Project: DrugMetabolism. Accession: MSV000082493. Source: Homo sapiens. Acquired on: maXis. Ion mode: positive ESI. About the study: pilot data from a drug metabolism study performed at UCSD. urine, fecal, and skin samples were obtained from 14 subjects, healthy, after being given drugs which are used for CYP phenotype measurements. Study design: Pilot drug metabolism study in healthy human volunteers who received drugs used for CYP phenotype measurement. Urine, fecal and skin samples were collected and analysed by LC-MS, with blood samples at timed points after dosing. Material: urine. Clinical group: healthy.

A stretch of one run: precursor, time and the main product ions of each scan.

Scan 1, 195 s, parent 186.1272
mz | Abund
---: | ---:
75.0114 | 876
78.0029 | 593
84.9536 | 763
93.0313 | 876
108.0222 | 734
127.0898 | 1638
135.0784 | 1271
144.9843 | 763
145.0995 | 1638
146.1015 | 1102
153.9625 | 847
163.1089 | 10000
164.9797 | 621
165.1085 | 734
179.9572 | 904
181.1244 | 5732
182.1255 | 1074
186.1276 | 2598

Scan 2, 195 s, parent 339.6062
mz | Abund
---: | ---:
132.9822 | 957
197.0438 | 1148
207.1028 | 957
229.1936 | 1244
257.0935 | 1292
268.1068 | 1005
278.1378 | 1005
283.1583 | 1005
284.1501 | 1579
286.1490 | 1148
301.1644 | 1148
313.1261 | 1005
318.1289 | 1053
323.2665 | 1148
331.1268 | 1244
337.1068 | 10000
338.0072 | 1435
338.0462 | 1053

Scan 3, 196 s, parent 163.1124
mz | Abund
---: | ---:
101.0918 | 2295
106.0303 | 2377
110.9710 | 2131
140.0570 | 4836
141.9891 | 2295
149.0598 | 2213
154.0119 | 1721
163.1138 | 10000

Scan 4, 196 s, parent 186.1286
mz | Abund
---: | ---:
75.0185 | 1029
76.9904 | 447
83.0732 | 425
84.9555 | 693
85.0961 | 582
93.0327 | 470
97.0392 | 492
121.0612 | 626
127.0925 | 1902
139.0047 | 537
145.0988 | 2103
163.0215 | 559
163.1127 | 10000
164.1155 | 783
170.0557 | 403
181.1237 | 2349
183.1325 | 828
186.1276 | 1410

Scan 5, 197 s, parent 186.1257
mz | Abund
---: | ---:
84.0834 | 561
84.9529 | 512
89.0368 | 536
115.9976 | 561
126.0869 | 732
127.0906 | 1805
129.0878 | 610
145.0991 | 3171
145.9240 | 439
156.8856 | 415
162.9929 | 1073
163.1123 | 10000
165.1078 | 439
181.1200 | 3196
186.1246 | 2195

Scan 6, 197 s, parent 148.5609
mz | Abund
---: | ---:
105.0289 | 10000
128.0147 | 3395
134.9761 | 3962

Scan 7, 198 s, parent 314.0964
mz | Abund
---: | ---:
85.0228 | 841
123.1122 | 535
149.0583 | 10000
150.0632 | 937
181.0370 | 574
195.0531 | 535
197.0341 | 459
204.8528 | 440
209.1215 | 650
210.9302 | 440
213.0058 | 746
254.1715 | 421
256.1154 | 880
268.9065 | 516
269.0512 | 497
282.1096 | 497
312.2225 | 669
314.0984 | 7593

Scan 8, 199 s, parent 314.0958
mz | Abund
---: | ---:
149.0553 | 3452
150.0627 | 432
196.9766 | 236
240.0864 | 228
243.0502 | 212
244.0457 | 244
255.1144 | 228
255.1594 | 953
256.1154 | 301
256.1680 | 261
281.1155 | 480
282.1280 | 212
286.0937 | 204
289.0691 | 212
290.0397 | 309
294.1267 | 252
296.2354 | 228
314.0949 | 10000

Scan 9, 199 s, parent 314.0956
mz | Abund
---: | ---:
83.0180 | 419
85.0242 | 751
105.0276 | 603
149.0568 | 8027
150.0620 | 345
153.1257 | 431
157.0451 | 370
163.1084 | 406
190.1266 | 333
241.0950 | 370
245.0586 | 296
255.1559 | 1909
269.1166 | 296
280.1060 | 333
281.1272 | 493
282.1166 | 308
290.8717 | 394
314.0965 | 10000

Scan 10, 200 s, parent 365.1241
mz | Abund
---: | ---:
181.0077 | 1860
220.8862 | 1860
221.0863 | 4068
246.9207 | 2326
262.0939 | 2208
265.8985 | 2557
271.1227 | 2906
272.9214 | 2789
286.1444 | 10000
287.1519 | 2326
289.1111 | 2442
295.9708 | 2557
299.1304 | 2326
304.1156 | 3138
306.9007 | 3835
320.9843 | 2789
344.0326 | 2789
344.9690 | 2092

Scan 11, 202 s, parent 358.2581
mz | Abund
---: | ---:
117.0662 | 544
119.0725 | 648
137.1264 | 518
137.1448 | 1010
144.0135 | 1036
149.0575 | 622
155.1438 | 1166
163.0710 | 1503
175.1422 | 674
266.9359 | 699
281.1368 | 596
281.1621 | 674
291.0199 | 544
317.1147 | 648
323.8678 | 570
346.4234 | 699
356.1799 | 648
358.2628 | 10000

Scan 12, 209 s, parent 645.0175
mz | Abund
---: | ---:
199.1230 | 10000
281.0711 | 2762
333.1646 | 3026
337.1136 | 4868
348.9354 | 3156
361.1098 | 2762
418.9267 | 3683
490.3973 | 5262
499.6875 | 2894
508.9405 | 3947
515.0088 | 4209
526.0598 | 3156
531.0934 | 3288
553.7509 | 2762
560.9888 | 3026
567.0071 | 4209
579.0430 | 3026
581.0510 | 4077

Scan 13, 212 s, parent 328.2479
mz | Abund
---: | ---:
83.0801 | 613
85.0198 | 920
86.0223 | 426
144.0987 | 341
163.0585 | 375
232.1158 | 375
244.9556 | 324
250.9704 | 460
268.8673 | 375
269.0573 | 341
269.1742 | 1857
271.0623 | 358
271.1780 | 630
276.0280 | 477
295.1914 | 409
298.0071 | 511
312.0682 | 392
328.2517 | 10000

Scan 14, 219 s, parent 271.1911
mz | Abund
---: | ---:
194.9912 | 5883
201.0412 | 10000
212.9808 | 8235
256.8680 | 7651
266.9076 | 5295

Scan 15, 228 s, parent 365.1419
mz | Abund
---: | ---:
84.9490 | 7500
107.0606 | 7500
173.0908 | 7500
209.0194 | 5939
235.1007 | 5000
264.9471 | 9379
283.0456 | 5939
292.9462 | 9686
295.8688 | 10000
298.8450 | 6564
305.9295 | 7814
315.0800 | 9379
325.9735 | 5625
334.0892 | 6250
361.6604 | 5939
363.1798 | 5314

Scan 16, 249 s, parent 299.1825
mz | Abund
---: | ---:
158.9263 | 613
175.0312 | 401
199.0105 | 401
219.0138 | 519
235.1667 | 519
249.1181 | 590
252.9769 | 778
273.9406 | 613
284.3050 | 448
297.2421 | 1179
299.1818 | 10000

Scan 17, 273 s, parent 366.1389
mz | Abund
---: | ---:
138.9674 | 646
141.1752 | 431
177.1081 | 670
191.0427 | 622
199.0643 | 407
219.0124 | 622
224.9297 | 622
233.9763 | 622
269.0843 | 455
294.9827 | 670
305.1708 | 407
326.2270 | 526
342.9075 | 646
343.0272 | 431
366.1414 | 10000

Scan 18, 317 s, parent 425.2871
mz | Abund
---: | ---:
114.0895 | 911
142.9449 | 424
152.0946 | 381
216.9858 | 826
273.0305 | 466
274.7983 | 572
281.1791 | 466
293.1617 | 657
342.8780 | 593
355.8078 | 424
365.1309 | 1017
384.9090 | 805
425.2841 | 10000

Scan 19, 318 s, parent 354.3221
mz | Abund
---: | ---:
87.0194 | 938
95.0091 | 1219
107.0529 | 1125
117.0719 | 875
125.0763 | 1000
131.0824 | 1312
135.0814 | 1156
294.8633 | 906
295.2913 | 1156
301.2628 | 1063
313.2991 | 2344
314.2841 | 1219
319.3016 | 875
331.3022 | 6187
331.3497 | 875
332.3037 | 2532
348.8629 | 875
354.3191 | 10000

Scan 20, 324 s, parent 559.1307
mz | Abund
---: | ---:
90.0571 | 172
203.0048 | 298
210.0107 | 274
224.0587 | 266
225.0398 | 235
227.0332 | 596
281.0436 | 188
287.0094 | 243
299.0729 | 251
301.0650 | 407
355.0820 | 274
357.0597 | 266
371.1062 | 423
371.2746 | 227
373.0972 | 862
431.0810 | 243
551.4913 | 219
559.1331 | 10000

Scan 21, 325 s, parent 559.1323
mz | Abund
---: | ---:
224.0622 | 149
225.0436 | 170
243.1956 | 108
269.9830 | 112
301.0553 | 232
355.0771 | 219
357.0721 | 310
371.1101 | 141
373.1004 | 671
374.0980 | 257
375.1176 | 236
424.3104 | 124
445.8090 | 116
500.2924 | 116
501.0897 | 116
539.4272 | 149
556.1443 | 112
559.1327 | 10000

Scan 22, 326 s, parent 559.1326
mz | Abund
---: | ---:
190.0466 | 563
213.0082 | 519
223.0674 | 1321
224.0036 | 390
225.0581 | 606
247.1097 | 606
282.0411 | 454
299.0506 | 411
300.0567 | 368
330.1551 | 476
357.0965 | 411
358.0776 | 627
367.9830 | 454
368.7667 | 433
373.1073 | 627
486.8394 | 390
491.1372 | 606
559.1297 | 10000

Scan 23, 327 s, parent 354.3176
mz | Abund
---: | ---:
77.0022 | 3196
99.0568 | 1065
103.0822 | 1168
128.0921 | 1168
129.0684 | 1134
131.0878 | 2406
143.0671 | 928
147.0779 | 2336
216.9691 | 859
295.2780 | 1340
296.2819 | 894
313.2922 | 3987
315.1764 | 997
331.3032 | 10000
332.3018 | 6733
333.2946 | 1409
349.3128 | 1959
354.3171 | 6768

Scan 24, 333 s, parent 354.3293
mz | Abund
---: | ---:
76.9985 | 922
97.0967 | 591
117.0668 | 1726
129.0681 | 615
147.0804 | 1655
178.9983 | 685
193.0780 | 662
273.0309 | 638
307.0465 | 591
311.1662 | 780
313.2894 | 3711
314.2929 | 969
330.3236 | 615
331.3024 | 10000
332.3036 | 3403
346.3214 | 733
349.3045 | 1205
352.1495 | 875

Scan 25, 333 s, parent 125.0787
mz | Abund
---: | ---:
84.0365 | 1318
102.9453 | 1557
107.0751 | 2036
116.9672 | 3831
122.0154 | 1557
123.0763 | 1137
125.0792 | 10000

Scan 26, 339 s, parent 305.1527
mz | Abund
---: | ---:
80.9422 | 7407
124.0850 | 5926
218.8987 | 9259
219.8902 | 9630
220.0485 | 10000
236.0703 | 9259
237.8879 | 7037
245.0290 | 10000
246.8846 | 8148
252.9079 | 9630
262.8902 | 5926
282.9844 | 10000
300.9324 | 8889
302.8916 | 8148

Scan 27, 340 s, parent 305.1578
mz | Abund
---: | ---:
138.9046 | 559
184.8960 | 838
218.9009 | 782
227.1098 | 447
239.0505 | 698
240.8866 | 503
244.8453 | 754
252.9076 | 1033
271.2101 | 531
280.9037 | 1871
282.8959 | 475
303.1397 | 475
305.1546 | 10000

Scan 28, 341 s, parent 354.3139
mz | Abund
---: | ---:
79.0171 | 922
89.0526 | 782
90.9700 | 810
95.0072 | 950
101.0344 | 950
113.0766 | 1285
117.0691 | 810
135.0922 | 950
143.0939 | 698
143.1751 | 1033
147.0795 | 1871
245.2295 | 698
313.2928 | 8940
314.2706 | 782
331.3032 | 10000
332.3053 | 5000
333.2943 | 1564
354.3148 | 8047

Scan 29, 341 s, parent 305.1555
mz | Abund
---: | ---:
133.9265 | 625
149.1051 | 656
162.9071 | 594
211.8865 | 875
236.9128 | 750
240.9286 | 1063
248.8835 | 719
252.9077 | 594
262.8792 | 500
262.9106 | 781
268.9165 | 625
270.8887 | 750
275.1571 | 781
280.8960 | 1250
282.8958 | 562
286.9144 | 812
303.1451 | 562
305.1565 | 10000

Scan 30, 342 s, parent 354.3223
mz | Abund
---: | ---:
75.0184 | 287
76.9990 | 511
95.0108 | 255
113.0730 | 296
117.0678 | 268
129.0673 | 213
131.0855 | 326
147.0818 | 634
149.0970 | 197
195.2121 | 236
295.2797 | 335
313.2908 | 3735
314.2960 | 756
331.3023 | 10000
332.3051 | 2417
333.3031 | 594
349.3116 | 638
354.3178 | 3943

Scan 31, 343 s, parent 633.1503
mz | Abund
---: | ---:
223.0616 | 561
224.0626 | 871
225.0442 | 440
227.0413 | 630
285.0110 | 400
300.0620 | 471
355.0618 | 571
356.0721 | 580
357.0682 | 1141
371.1056 | 601
372.0966 | 1041
373.0941 | 1792
374.0952 | 440
429.0908 | 410
430.0920 | 480
431.0909 | 490
432.1102 | 480
633.1497 | 10000

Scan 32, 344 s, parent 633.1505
mz | Abund
---: | ---:
224.0617 | 233
225.0392 | 331
225.0570 | 375
287.0006 | 193
297.0821 | 213
298.0783 | 170
300.0782 | 264
356.0708 | 477
357.0666 | 639
358.0718 | 505
371.1006 | 840
372.1106 | 241
373.1012 | 1025
374.0983 | 580
447.1218 | 304
448.1201 | 359
449.1064 | 181
633.1512 | 10000

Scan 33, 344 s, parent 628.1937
mz | Abund
---: | ---:
223.0621 | 4434
224.0681 | 1261
225.0396 | 1011
281.0493 | 1261
285.0058 | 1033
297.0791 | 1011
298.0842 | 793
299.0604 | 2510
355.0695 | 6685
356.0699 | 2456
357.0697 | 1163
371.1009 | 10000
372.1031 | 1674
373.0964 | 1423
429.0901 | 1108
430.0872 | 793
445.1190 | 2305
447.1163 | 1022

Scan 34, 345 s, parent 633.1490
mz | Abund
---: | ---:
162.9027 | 408
208.1922 | 499
223.0671 | 590
224.0761 | 832
225.0908 | 408
231.1169 | 484
297.0833 | 454
337.1141 | 817
348.2833 | 393
355.0744 | 545
356.0773 | 514
357.0736 | 878
372.1036 | 651
373.0979 | 1104
398.2435 | 408
416.8553 | 454
590.4373 | 424
633.1516 | 10000

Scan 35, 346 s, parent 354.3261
mz | Abund
---: | ---:
76.9996 | 1460
95.0099 | 1594
111.1242 | 730
117.0694 | 1298
131.0844 | 2271
157.0350 | 757
206.0078 | 1135
251.0820 | 811
295.2749 | 2108
296.2851 | 730
313.2884 | 2378
314.2916 | 2271
328.9516 | 1108
331.3023 | 10000
332.3064 | 5459
343.2924 | 811
349.3145 | 2974
350.3175 | 1460

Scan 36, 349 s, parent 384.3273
mz | Abund
---: | ---:
165.0430 | 686
176.9637 | 686
187.1224 | 515
236.9946 | 490
248.8579 | 466
315.8129 | 466
321.3033 | 564
325.3180 | 662
337.9334 | 466
338.3444 | 1177
367.2281 | 417
377.2235 | 417
382.1978 | 466
382.2638 | 515
384.3275 | 10000

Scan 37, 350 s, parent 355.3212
mz | Abund
---: | ---:
76.9997 | 2119
79.0120 | 1134
85.0390 | 1164
99.0574 | 2000
111.0583 | 895
117.0672 | 717
131.0865 | 1224
132.0902 | 776
147.0850 | 1254
150.0531 | 1045
177.1299 | 1553
261.2265 | 836
313.2926 | 2805
314.2886 | 1343
331.3049 | 10000
332.3068 | 4536
336.1611 | 717
349.3161 | 746

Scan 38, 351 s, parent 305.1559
mz | Abund
---: | ---:
80.9401 | 434
195.1233 | 623
215.8835 | 340
218.8967 | 453
222.8806 | 453
234.9068 | 585
236.8943 | 472
238.0130 | 453
247.1602 | 528
250.8844 | 340
251.8878 | 453
259.8938 | 359
264.8894 | 490
269.0203 | 472
280.8998 | 1849
282.8920 | 755
303.1425 | 547
305.1599 | 10000

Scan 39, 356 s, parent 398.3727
mz | Abund
---: | ---:
83.0135 | 962
111.1115 | 894
117.9539 | 825
165.9565 | 1272
243.0602 | 1409
247.9313 | 928
255.2594 | 1065
287.9617 | 825
321.3168 | 1683
334.8136 | 1031
335.2901 | 997
337.0923 | 1134
338.1065 | 1581
338.3423 | 10000
339.3467 | 3367
347.9929 | 1065
351.8396 | 1306
377.0050 | 962

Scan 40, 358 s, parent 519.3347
mz | Abund
---: | ---:
192.8839 | 718
236.0551 | 862
291.1097 | 2559
291.1920 | 776
295.9314 | 690
305.1696 | 776
337.1003 | 632
347.1768 | 8276
348.1820 | 1925
403.2411 | 10000
404.2415 | 2585
430.7376 | 632
459.3047 | 7700
460.2974 | 3276
481.2594 | 1265
481.2928 | 891
505.4957 | 632
517.3854 | 1350

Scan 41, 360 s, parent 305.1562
mz | Abund
---: | ---:
121.0212 | 425
174.9699 | 425
191.8832 | 391
236.8884 | 357
237.9113 | 289
240.1230 | 544
244.8833 | 1003
249.1114 | 340
249.9007 | 510
252.9056 | 442
254.8925 | 425
275.1594 | 306
282.8936 | 952
298.8746 | 340
298.9185 | 425
300.9052 | 357
303.1473 | 306
305.1581 | 10000

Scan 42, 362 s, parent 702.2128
mz | Abund
---: | ---:
223.0626 | 1954
225.0431 | 1478
281.0517 | 2808
285.0041 | 1830
297.0824 | 3208
298.0835 | 1478
299.0635 | 2330
337.2750 | 1354
355.0702 | 4336
356.0688 | 3083
371.0998 | 10000
372.0971 | 5337
373.0900 | 1153
429.0891 | 3408
430.0886 | 1854
431.0863 | 1203
445.1221 | 5361
446.1232 | 2581

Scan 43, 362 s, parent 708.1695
mz | Abund
---: | ---:
133.9671 | 788
184.0699 | 1312
185.0696 | 735
196.9771 | 761
223.0752 | 998
224.0558 | 709
225.0536 | 840
322.2888 | 735
337.1073 | 2022
356.0714 | 1207
358.0721 | 919
360.0306 | 1024
365.1382 | 1628
371.0995 | 788
420.2262 | 1181
537.4010 | 814
665.0221 | 735
708.1705 | 10000

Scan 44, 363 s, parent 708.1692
mz | Abund
---: | ---:
137.0938 | 572
223.0606 | 641
225.0574 | 492
299.0819 | 458
300.0564 | 618
317.2051 | 446
356.0719 | 892
357.0634 | 629
358.0643 | 995
365.1382 | 423
371.1046 | 560
374.0945 | 858
384.9573 | 458
429.1265 | 458
432.0912 | 686
447.1209 | 526
448.1216 | 572
708.1660 | 10000

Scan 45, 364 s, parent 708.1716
mz | Abund
---: | ---:
223.0624 | 1065
224.0549 | 1129
225.0452 | 1678
299.0603 | 1516
300.0563 | 1646
323.1566 | 1161
337.1083 | 1388
341.0037 | 903
358.0722 | 1548
365.1322 | 1838
369.0901 | 903
373.1018 | 1258
374.0952 | 903
446.0902 | 968
447.1266 | 936
704.5940 | 968
706.1751 | 968
708.1627 | 10000

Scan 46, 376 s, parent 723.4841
mz | Abund
---: | ---:
106.0338 | 1002
203.1862 | 740
215.1316 | 764
361.2726 | 1456
362.2709 | 597
364.2607 | 1432
383.1517 | 836
427.0717 | 692
467.0042 | 645
495.2605 | 1837
551.3287 | 2793
551.3781 | 787
607.3869 | 3889
608.4025 | 1552
663.4525 | 10000
664.4485 | 5059
665.4529 | 787
685.4321 | 1814

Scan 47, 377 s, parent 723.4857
mz | Abund
---: | ---:
337.1203 | 599
361.2723 | 2468
364.2620 | 1161
417.0387 | 563
439.2280 | 563
495.2626 | 2196
497.2939 | 635
551.3318 | 2939
552.3308 | 1089
553.3392 | 617
607.3884 | 4319
608.4026 | 781
663.4548 | 10000
664.4581 | 4048
665.4644 | 1180
685.4342 | 3557
686.4510 | 1597
687.4368 | 690

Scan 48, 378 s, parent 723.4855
mz | Abund
---: | ---:
203.1016 | 367
361.2764 | 664
364.2842 | 377
383.1408 | 545
439.1979 | 803
495.2660 | 1487
496.2630 | 694
551.3260 | 3965
552.3304 | 1536
607.3892 | 3777
608.3936 | 1547
663.4520 | 10000
664.3865 | 337
664.4564 | 5312
665.4752 | 922
666.4729 | 327
685.4305 | 2935
686.4325 | 1209

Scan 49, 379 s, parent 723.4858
mz | Abund
---: | ---:
361.2736 | 339
439.2039 | 930
440.2065 | 211
495.2704 | 1410
496.2653 | 563
551.3257 | 1569
552.3373 | 861
553.3323 | 297
607.3948 | 2864
608.3943 | 1461
609.4034 | 290
663.4523 | 10000
664.4581 | 5684
665.4627 | 995
665.5227 | 207
666.4713 | 269
685.4384 | 2305
686.4380 | 757

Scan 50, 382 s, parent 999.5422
mz | Abund
---: | ---:
337.1025 | 10000
337.1620 | 272
338.1103 | 2112
339.1399 | 306
371.0919 | 238
388.7368 | 227
495.2038 | 284
597.0070 | 216
606.6621 | 284
649.9309 | 386
664.4467 | 352
685.4382 | 2100
686.4307 | 965
744.9579 | 227
779.5391 | 216
862.9561 | 250
996.7253 | 227
997.2702 | 363

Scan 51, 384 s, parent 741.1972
mz | Abund
---: | ---:
167.0521 | 2091
239.0942 | 2590
281.0519 | 1864
299.0609 | 10000
300.0629 | 1772
301.0558 | 1985
355.0689 | 3181
356.0739 | 1758
359.0235 | 2061
360.0281 | 2349
415.0293 | 1788
429.0924 | 3833
430.0876 | 1576
431.0916 | 1091
503.1125 | 4485
504.1055 | 3076
505.1042 | 2439
685.4341 | 1015

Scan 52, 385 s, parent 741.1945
mz | Abund
---: | ---:
149.0413 | 1624
167.0530 | 1151
225.0433 | 1009
239.0908 | 2646
281.0526 | 2139
299.0626 | 10000
300.0625 | 2534
301.0608 | 1659
355.0713 | 2639
356.0697 | 1094
359.0303 | 2428
415.0400 | 2469
429.0880 | 5117
430.0957 | 1560
431.0886 | 1094
503.1079 | 6304
504.1143 | 2081
505.1064 | 1609

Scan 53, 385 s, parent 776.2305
mz | Abund
---: | ---:
223.0621 | 3733
224.0630 | 1680
225.0407 | 2629
285.0126 | 1772
297.0811 | 2925
299.0623 | 4619
300.0581 | 2722
355.0689 | 6626
356.0660 | 4431
357.0661 | 1680
359.0280 | 2146
371.0995 | 10000
372.1001 | 3716
373.1061 | 2240
429.0896 | 2379
430.0911 | 2084
445.1188 | 3250
446.1205 | 2395

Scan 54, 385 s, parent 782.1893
mz | Abund
---: | ---:
223.0602 | 2266
267.0036 | 1511
283.0464 | 1752
300.0598 | 1933
341.0183 | 1541
355.0728 | 2448
356.0716 | 1722
357.0671 | 4170
359.0650 | 2115
360.0280 | 2085
371.1017 | 3323
373.0965 | 5440
447.1184 | 2990
448.1154 | 2750
505.1076 | 2055
506.0999 | 1813
780.2535 | 1631
782.1910 | 10000

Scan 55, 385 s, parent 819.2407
mz | Abund
---: | ---:
223.0642 | 3489
225.0423 | 1694
281.0527 | 2292
297.0847 | 3091
299.0582 | 3455
355.0655 | 6113
356.0653 | 4219
357.0675 | 1860
359.0289 | 4551
371.1048 | 10000
372.1013 | 3389
373.0900 | 1628
429.0898 | 4451
430.0887 | 2225
445.1227 | 3123
446.1174 | 2126
447.1241 | 1760
503.1136 | 3921

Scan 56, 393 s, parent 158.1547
mz | Abund
---: | ---:
102.0844 | 2763
115.9604 | 10000
133.9713 | 4077
139.1086 | 5129
147.9497 | 2368

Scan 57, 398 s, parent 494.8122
mz | Abund
---: | ---:
121.0085 | 836
169.1944 | 955
250.0652 | 955
280.8754 | 836
336.8016 | 1254
363.7862 | 2119
379.8089 | 836
381.7988 | 925
399.7983 | 865
426.7859 | 1671
444.8115 | 1194
471.8055 | 2090
472.8012 | 1105
474.3458 | 925
475.3961 | 1134
487.8159 | 1462
489.8069 | 10000
491.8044 | 1493

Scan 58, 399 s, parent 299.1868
mz | Abund
---: | ---:
134.0838 | 1057
134.9688 | 483
135.1135 | 695
149.1323 | 514
167.0484 | 725
215.0180 | 665
239.1530 | 1268
242.8985 | 483
245.1522 | 725
247.9028 | 876
253.1860 | 634
256.2876 | 634
257.9090 | 695
278.9231 | 1148
280.2365 | 786
282.2809 | 876
283.1945 | 544
299.1825 | 10000

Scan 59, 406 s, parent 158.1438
mz | Abund
---: | ---:
102.0849 | 2639
103.0898 | 3611
115.9613 | 4582
116.9587 | 2777
117.9519 | 10000
126.9635 | 2777
133.9740 | 3611

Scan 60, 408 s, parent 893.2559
mz | Abund
---: | ---:
223.0642 | 1450
281.0539 | 2159
285.0076 | 1665
297.0826 | 1901
299.0592 | 3931
355.0696 | 10000
356.0698 | 3962
357.0683 | 1783
359.0299 | 2019
371.0994 | 8174
372.1086 | 1643
373.0977 | 2964
429.0925 | 4016
445.1224 | 5039
446.1229 | 2749
505.1078 | 1482
815.2199 | 1632
875.2390 | 1643

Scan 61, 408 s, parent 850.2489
mz | Abund
---: | ---:
223.0633 | 2231
224.0624 | 1262
281.0479 | 1116
297.0797 | 1846
299.0595 | 3281
355.0677 | 4355
356.0706 | 2191
357.0685 | 1846
359.0264 | 1674
371.1031 | 10000
372.1013 | 2563
373.1032 | 943
429.0861 | 2830
430.0939 | 1633
431.0812 | 797
445.1263 | 1938
446.1293 | 1434
447.1214 | 823

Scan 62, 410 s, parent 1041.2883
mz | Abund
---: | ---:
221.0904 | 1650
223.0661 | 4412
239.0972 | 1616
295.1046 | 1750
299.0602 | 3772
355.0692 | 8384
356.0669 | 3401
359.0276 | 2122
371.1011 | 10000
372.0962 | 1515
373.0945 | 4343
374.0823 | 1886
429.0865 | 3367
445.1224 | 8247
446.1248 | 4075
447.1226 | 1448
503.1059 | 3301
504.1042 | 2155

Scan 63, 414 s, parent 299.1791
mz | Abund
---: | ---:
89.0452 | 5775
133.0801 | 4221
177.1127 | 5330
214.1256 | 6444
251.9130 | 3554
253.2570 | 5110
254.1826 | 6664
259.9641 | 3999
277.8956 | 3999
283.1734 | 10000
296.0720 | 7553
297.2363 | 5330

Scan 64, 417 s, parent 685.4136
mz | Abund
---: | ---:
203.0264 | 558
295.1448 | 679
322.8713 | 656
365.1324 | 558
401.1289 | 728
457.1950 | 1918
496.2833 | 607
513.2523 | 1820
514.2531 | 777
569.3273 | 2427
569.3679 | 898
570.3214 | 1602
619.9650 | 558
625.3844 | 10000
626.3972 | 1407
633.2532 | 753
670.6718 | 679
671.4766 | 583

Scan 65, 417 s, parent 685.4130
mz | Abund
---: | ---:
139.0734 | 1305
207.8247 | 1118
251.0330 | 870
284.8113 | 1180
337.1069 | 839
361.1597 | 931
401.1373 | 931
457.1848 | 1242
458.2045 | 931
513.2587 | 2019
514.2587 | 1863
569.3112 | 1987
570.3264 | 3074
573.0101 | 994
625.3824 | 10000
626.3887 | 7109
627.4065 | 1987
628.3892 | 931

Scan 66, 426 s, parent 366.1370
mz | Abund
---: | ---:
113.0283 | 1656
135.9512 | 1288
182.9699 | 1350
192.0549 | 1227
194.0393 | 1656
215.1830 | 1411
218.8696 | 1350
229.1565 | 1350
245.0755 | 2210
257.9125 | 1718
271.0461 | 1350
272.8991 | 1288
283.9367 | 1350
304.9475 | 1350
342.8239 | 1350
342.9690 | 1595
346.1835 | 1779
366.1425 | 10000

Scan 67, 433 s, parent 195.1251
mz | Abund
---: | ---:
89.0534 | 5991
94.8942 | 943
133.0827 | 2424
135.0502 | 775
151.0867 | 1515
152.9348 | 2290
153.9379 | 539
154.9290 | 1683
165.0306 | 808
170.9487 | 539
172.9406 | 2087
173.9391 | 842
190.9506 | 673
195.1216 | 10000

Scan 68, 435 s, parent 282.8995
mz | Abund
---: | ---:
89.0506 | 812
114.0584 | 784
116.9618 | 980
192.8705 | 1036
209.8969 | 756
210.8846 | 1989
215.8951 | 2045
216.8950 | 784
220.8676 | 1848
233.8973 | 3306
241.8804 | 1008
243.1517 | 784
243.8871 | 2073
259.9057 | 1177
261.8932 | 10000
262.8822 | 869
279.9046 | 1177
280.9133 | 980

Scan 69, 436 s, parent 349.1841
mz | Abund
---: | ---:
113.0517 | 831
182.9868 | 504
188.9454 | 594
236.8826 | 564
240.9076 | 653
244.0899 | 623
246.0237 | 771
253.9021 | 504
272.9080 | 594
282.8921 | 2314
297.6775 | 861
303.9953 | 831
307.1457 | 564
316.1134 | 534
335.0989 | 682
345.9858 | 564
347.1723 | 831
349.1829 | 10000

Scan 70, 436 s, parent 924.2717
mz | Abund
---: | ---:
223.0637 | 2170
285.0174 | 1877
297.0813 | 2405
341.0191 | 1965
355.0676 | 6069
357.0665 | 2581
371.1044 | 10000
372.1019 | 4253
373.0941 | 2698
374.1000 | 1847
429.0845 | 5835
430.0895 | 2288
431.0866 | 1554
445.1179 | 4048
447.1075 | 1290
519.1384 | 1290
922.0051 | 1320
924.2656 | 1642

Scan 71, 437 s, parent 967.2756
mz | Abund
---: | ---:
223.0571 | 1456
239.0923 | 2089
299.0603 | 4558
355.0721 | 10000
356.0753 | 2363
359.0276 | 1730
371.1011 | 6309
372.1043 | 3967
373.0950 | 1688
429.0909 | 5781
430.0925 | 3840
431.0851 | 3564
445.1184 | 2257
446.1324 | 1646
504.1089 | 2089
890.2272 | 1266
950.2773 | 1582
951.2819 | 1350

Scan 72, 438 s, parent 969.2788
mz | Abund
---: | ---:
223.0618 | 1730
225.0455 | 1404
239.0968 | 2089
299.0647 | 2910
341.0190 | 1678
355.0702 | 10000
356.0656 | 3477
357.0663 | 2157
359.0325 | 2380
371.1061 | 6660
372.0950 | 2825
373.1000 | 1301
429.0927 | 9365
430.0955 | 1901
431.0858 | 2329
445.1200 | 3989
447.1164 | 1935
577.1213 | 1661

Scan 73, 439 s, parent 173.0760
mz | Abund
---: | ---:
133.9242 | 1202
149.9395 | 490
151.9371 | 512
173.0777 | 10000

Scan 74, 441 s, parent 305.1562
mz | Abund
---: | ---:
175.8700 | 429
192.8713 | 372
204.8772 | 415
205.9775 | 386
218.9016 | 1144
234.8922 | 973
244.8911 | 472
252.8995 | 601
254.9056 | 486
262.8852 | 644
264.0804 | 401
279.9914 | 501
280.9002 | 2017
282.9034 | 873
283.9163 | 401
300.9100 | 472
303.1342 | 916
305.1566 | 10000
